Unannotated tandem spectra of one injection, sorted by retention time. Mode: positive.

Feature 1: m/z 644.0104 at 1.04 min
DOMINANT (over 70%) at m/z 644.007.
MAJOR (30 to 70%) at m/z 602.019.
MINOR (10 to 30%) at m/z 603.032	367.122	639.991	596.489	641.010	319.051	443.013	455.842	380.002	260.930	606.077	455.970	512.972	443.916	553.912	540.009.

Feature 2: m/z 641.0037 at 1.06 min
DOMINANT (over 70%) at m/z 602.009.
MAJOR (30 to 70%) at m/z 640.997	264.070	486.985	355.129	543.910	539.006	597.036	393.966	580.828	623.239.
MINOR (10 to 30%) at m/z 602.103	334.114	481.097	515.962	601.191	602.795	301.127.

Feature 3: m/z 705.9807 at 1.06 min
DOMINANT (over 70%) at m/z 705.980.
MAJOR (30 to 70%) at m/z 644.004.
MINOR (10 to 30%) at m/z 602.029	324.921	315.140	385.850	680.010	631.059	553.014	473.993	581.997	623.052	659.984	414.117	686.141	483.063	495.953	544.050.

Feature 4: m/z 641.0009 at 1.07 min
DOMINANT (over 70%) at m/z 602.023.
MAJOR (30 to 70%) at m/z 603.033.
MINOR (10 to 30%) at m/z 154.914	485.097	341.195	602.298	482.118	540.995	519.999	424.011	437.204	584.025	602.995	606.179	582.032	383.377.
TRACE (up to 10%) at m/z 622.005.

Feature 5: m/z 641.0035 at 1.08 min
DOMINANT (over 70%) at m/z 602.029.
MINOR (10 to 30%) at m/z 297.178	394.009	358.918	329.007	520.919	339.111	179.061	641.005	299.143	334.919	360.930	343.065	430.996	387.082	562.011	410.980	455.980.

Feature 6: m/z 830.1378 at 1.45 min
DOMINANT (over 70%) at m/z 644.007.
MINOR (10 to 30%) at m/z 645.001	209.117	606.171.
TRACE (up to 10%) at m/z 622.010	720.825	229.037	382.012	189.068	341.025	211.057	282.096	416.968	318.083	330.059	468.933	364.145	577.116.

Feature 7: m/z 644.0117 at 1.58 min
DOMINANT (over 70%) at m/z 644.021.
MAJOR (30 to 70%) at m/z 602.025.
MINOR (10 to 30%) at m/z 622.038	603.017	516.130	305.032	310.917	579.934	490.025	518.008	123.112	501.987	568.318	326.083	335.946	366.949	519.992	602.079.

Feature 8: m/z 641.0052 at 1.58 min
DOMINANT (over 70%) at m/z 602.022.
MINOR (10 to 30%) at m/z 582.018	451.061	435.973	570.165	575.139	463.182	575.992.
TRACE (up to 10%) at m/z 522.937	623.031	311.175	437.971	366.155	479.064	622.022	535.948	540.016	212.909.

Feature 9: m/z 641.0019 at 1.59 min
DOMINANT (over 70%) at m/z 602.020.
MINOR (10 to 30%) at m/z 603.019	641.003	562.010	582.028	373.025.
TRACE (up to 10%) at m/z 439.460	461.144	429.858	583.006	329.888	395.095	350.908	609.171	455.997	406.983	477.979	463.024.

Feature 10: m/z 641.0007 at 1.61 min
DOMINANT (over 70%) at m/z 602.021.
MINOR (10 to 30%) at m/z 640.996	602.067	573.151	324.226	540.003	622.026	520.962	380.250	396.956	604.015	409.003	498.009.
TRACE (up to 10%) at m/z 505.122	604.994	381.125	557.057	562.006.

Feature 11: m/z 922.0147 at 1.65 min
DOMINANT (over 70%) at m/z 922.010.
MINOR (10 to 30%) at m/z 693.951	644.016	511.091	678.872	317.125	705.989	873.062	693.906	304.158	499.108	551.067	423.099	486.914	589.886.
TRACE (up to 10%) at m/z 747.118	550.999	558.466.

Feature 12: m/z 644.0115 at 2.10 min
DOMINANT (over 70%) at m/z 644.008	602.010.
MINOR (10 to 30%) at m/z 373.974	207.955	249.963	483.950	459.975	281.096	619.983	421.125.
TRACE (up to 10%) at m/z 286.938	604.169	125.987	597.924	339.988	641.503	349.105	329.993.

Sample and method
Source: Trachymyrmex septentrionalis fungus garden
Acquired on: maXis
Extract: DCM:MeOH 2:1
Material: fungus garden
Method: C18 UHPLC, maXis Q-TOF ESI
Project: 20180213 NSF FGA metadata MassIVE
Accession: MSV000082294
